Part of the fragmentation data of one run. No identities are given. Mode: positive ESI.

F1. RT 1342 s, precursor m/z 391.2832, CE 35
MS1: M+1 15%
strong (>30%): 149.0139 150.0733 266.2262 279.1234 280.0663 333.2496 356.9323 373.9878 386.0875
medium (5-30%): 226.7886 235.9546 244.9333 289.1247 346.1778 348.1699
weak (<5%): 375.0803

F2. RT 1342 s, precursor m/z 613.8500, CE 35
strong (>30%): 425.0385 452.3839 528.9775 554.7614 558.5571 596.4608
medium (5-30%): 311.3181 391.2979 422.3807 495.8517 512.3661 515.3332 550.8135

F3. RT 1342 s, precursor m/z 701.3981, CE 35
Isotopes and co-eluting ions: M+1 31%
strong (>30%): 527.1835 532.1558 656.1362 666.2463 674.8633 682.2792
medium (5-30%): 362.9964

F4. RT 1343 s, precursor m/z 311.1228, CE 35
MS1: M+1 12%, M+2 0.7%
strong (>30%): 182.0322
medium (5-30%): 164.9863 294.1714
weak (<5%): 136.0343

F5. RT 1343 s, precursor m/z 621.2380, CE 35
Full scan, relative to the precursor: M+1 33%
strong (>30%): 311.1916
medium (5-30%): 608.2920
weak (<5%): 181.9040 229.2330 405.6558 438.3191 447.2629 585.0598 600.2839 603.1846

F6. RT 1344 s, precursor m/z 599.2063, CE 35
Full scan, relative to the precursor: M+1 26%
strong (>30%): 311.1301
medium (5-30%): 182.1860 443.5225 483.1974 484.3508 501.3496 521.3868 526.3109 535.5721 550.6926 553.0748 581.2239 590.6893
weak (<5%): 430.1938 468.7866 580.4034

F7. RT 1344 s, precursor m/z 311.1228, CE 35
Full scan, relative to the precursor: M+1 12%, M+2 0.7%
strong (>30%): 182.0160 183.0567 184.0822
medium (5-30%): 137.0153 164.9992 166.0431 167.0737 295.1587 296.1136
weak (<5%): 136.0041 137.9724 250.1367 304.9098

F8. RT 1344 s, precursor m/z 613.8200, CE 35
strong (>30%): 502.0782 543.3273 565.7039
medium (5-30%): 229.2847 310.9977 424.9799 433.2457 478.4627 491.2236 498.9229 508.3139 524.1174 586.0624
weak (<5%): 579.2114

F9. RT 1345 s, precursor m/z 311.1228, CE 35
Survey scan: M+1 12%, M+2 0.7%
strong (>30%): 181.9795
medium (5-30%): 136.0661 164.9770 294.0829
weak (<5%): 293.0507

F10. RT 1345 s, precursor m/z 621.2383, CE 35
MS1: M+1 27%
strong (>30%): 311.1886
medium (5-30%): 181.9932
weak (<5%): 490.5125 528.1147 603.1362 609.7503

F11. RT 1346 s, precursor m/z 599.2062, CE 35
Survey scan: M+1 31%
strong (>30%): 311.2186 494.1845 525.8304 532.4327
medium (5-30%): 408.0039 443.1978 468.6826 497.4794
weak (<5%): 216.9704 265.3102 466.9376 508.9052 510.1503 553.1071 585.1927

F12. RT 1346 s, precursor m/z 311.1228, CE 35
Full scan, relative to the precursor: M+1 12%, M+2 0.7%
strong (>30%): 181.9930 183.0010 184.0742
medium (5-30%): 136.1336 165.0210 165.9386 167.0747 295.0946 296.2145
weak (<5%): 250.1281 267.2035

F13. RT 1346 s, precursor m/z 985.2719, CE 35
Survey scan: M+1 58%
strong (>30%): 674.1753 675.1865
medium (5-30%): 596.3411 627.5266 631.2151 741.9244 834.5203 932.8083 949.2581 967.0908

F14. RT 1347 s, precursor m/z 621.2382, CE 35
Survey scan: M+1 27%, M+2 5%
strong (>30%): 311.0590
medium (5-30%): 577.0214 585.0452
weak (<5%): 255.0607 294.1103 491.7582 527.8770 574.8914 595.4497 610.9234

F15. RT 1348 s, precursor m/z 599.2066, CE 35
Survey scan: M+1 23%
strong (>30%): 310.9678 470.2875 519.2799 525.8760 579.7765 581.4286 589.8007
medium (5-30%): 491.9921 493.1891 553.2519 557.6780 580.4943

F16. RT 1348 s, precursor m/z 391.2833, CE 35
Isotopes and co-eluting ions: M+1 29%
strong (>30%): 148.9889 150.0179 265.7260 280.0176 350.8939 354.3778
medium (5-30%): 127.0876 168.1338 173.0620 179.1439 257.0559 262.8534 266.8730 271.9027 276.9415 279.2271 289.0622 310.7759 314.2598 317.0585 328.2133 366.2799 374.0985 384.8271
weak (<5%): 190.8758 245.0995 258.8300 295.0065

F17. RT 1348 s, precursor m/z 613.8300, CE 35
strong (>30%): 372.3301 462.1318 490.3770 492.9510 497.0019 511.8417 532.6803 552.8087 558.4273 597.4207
medium (5-30%): 203.0563 287.1918 311.0526 439.8192 504.9078 551.6747

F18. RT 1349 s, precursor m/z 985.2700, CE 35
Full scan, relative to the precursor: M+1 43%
strong (>30%): 673.6816 675.4573 697.2191 738.4565 852.3518 932.4663
medium (5-30%): 516.0889 590.5331 606.9366 609.5203 674.8174 720.1104 742.5955 855.9371 870.0812 948.6996 967.7372

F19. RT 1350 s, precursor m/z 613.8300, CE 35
strong (>30%): 244.2410 379.1315 436.3813 533.0805 546.3177 551.8637 553.3074 593.2736 596.5312
medium (5-30%): 310.9053

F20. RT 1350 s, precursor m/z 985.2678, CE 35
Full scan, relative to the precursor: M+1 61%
strong (>30%): 643.0931 665.4686 674.1246 811.2463
medium (5-30%): 546.1497 641.7621 675.1997 967.7242 968.6531

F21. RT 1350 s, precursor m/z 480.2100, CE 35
strong (>30%): 174.2021 336.2569 418.3570 420.3697 444.4839 462.3266
medium (5-30%): 156.1217 243.1063 255.7611 318.2260 333.1612 358.3229 376.1794 378.1968 384.0420 402.2344 421.1916 446.3932
weak (<5%): 181.1317 356.3286 357.0600 366.2663 374.9965 400.4218 433.9727 463.2055

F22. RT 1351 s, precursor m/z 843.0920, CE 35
strong (>30%): 467.6949 757.8821 799.2433 816.1774

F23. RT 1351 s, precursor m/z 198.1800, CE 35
strong (>30%): 83.0242 94.9921 97.0062 107.0607 121.0743 128.0561 156.9854 180.0571
medium (5-30%): 70.9427 72.0101 81.0181 90.9332 93.0057 111.0147 125.0439 135.1790 139.0659 142.0975 156.0273 163.1726
weak (<5%): 69.0227 78.9893 84.0060 99.9573 122.8356 126.9366 170.0126 186.0609

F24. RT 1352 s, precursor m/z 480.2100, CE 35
strong (>30%): 174.0842 336.2410 384.1637 418.3915 420.2758 462.4041
medium (5-30%): 137.9919 176.8089 227.1642 240.2760 252.0705 271.9724 378.0893 392.3463 402.3741 426.1638 444.2625 445.4221 471.9678
weak (<5%): 264.2356 282.1225 331.2463 385.0591 421.4309

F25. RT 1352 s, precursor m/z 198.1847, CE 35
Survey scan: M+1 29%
strong (>30%): 68.8931 81.0416 82.8732 93.0606 96.8830 121.0228 125.0327 180.1193
medium (5-30%): 71.0144 79.0296 85.9762 90.9774 95.1089 109.0922 110.1310 110.8952 114.0770 124.0972 128.0452 138.9699 151.9528 156.0980 156.9553 163.0079 167.0756 181.1093
weak (<5%): 151.1559 183.1535

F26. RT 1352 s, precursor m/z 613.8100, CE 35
strong (>30%): 280.2714 438.7162 450.9833 454.4741 462.2497 564.2734 570.2266 600.3875
medium (5-30%): 446.5353 468.8910 471.2058 569.1749

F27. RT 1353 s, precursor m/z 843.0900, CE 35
strong (>30%): 434.8568 510.9094 535.1220 617.0773 765.1914 826.4970 828.6733

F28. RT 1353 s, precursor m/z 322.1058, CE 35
strong (>30%): 193.0612
medium (5-30%): 160.0359 233.1157 304.1839
weak (<5%): 157.9548 175.8001 257.2425 263.2224 275.9532 280.9336

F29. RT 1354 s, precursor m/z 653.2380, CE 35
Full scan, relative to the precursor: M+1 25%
strong (>30%): 310.9542 481.9860 491.1171 566.0157
medium (5-30%): 461.2432 527.0308

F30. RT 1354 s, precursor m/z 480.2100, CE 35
strong (>30%): 174.1281 418.3038 420.2603 444.2581
medium (5-30%): 156.1130 216.0556 236.1396 263.8831 282.1906 336.2998 337.0423 378.2287 384.1659 402.1952 462.2480 470.8711
weak (<5%): 187.0953 300.3110 372.1744 403.4069 404.2379 407.9397 415.1264 434.1939 436.0509 445.3872 452.8601 472.3410

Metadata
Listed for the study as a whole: food metagenome, blank sample
Instrument: LTQ-FT (Thermo Fisher Scientific)
Sample: organism: food metagenome; food: Tofu
Dataset: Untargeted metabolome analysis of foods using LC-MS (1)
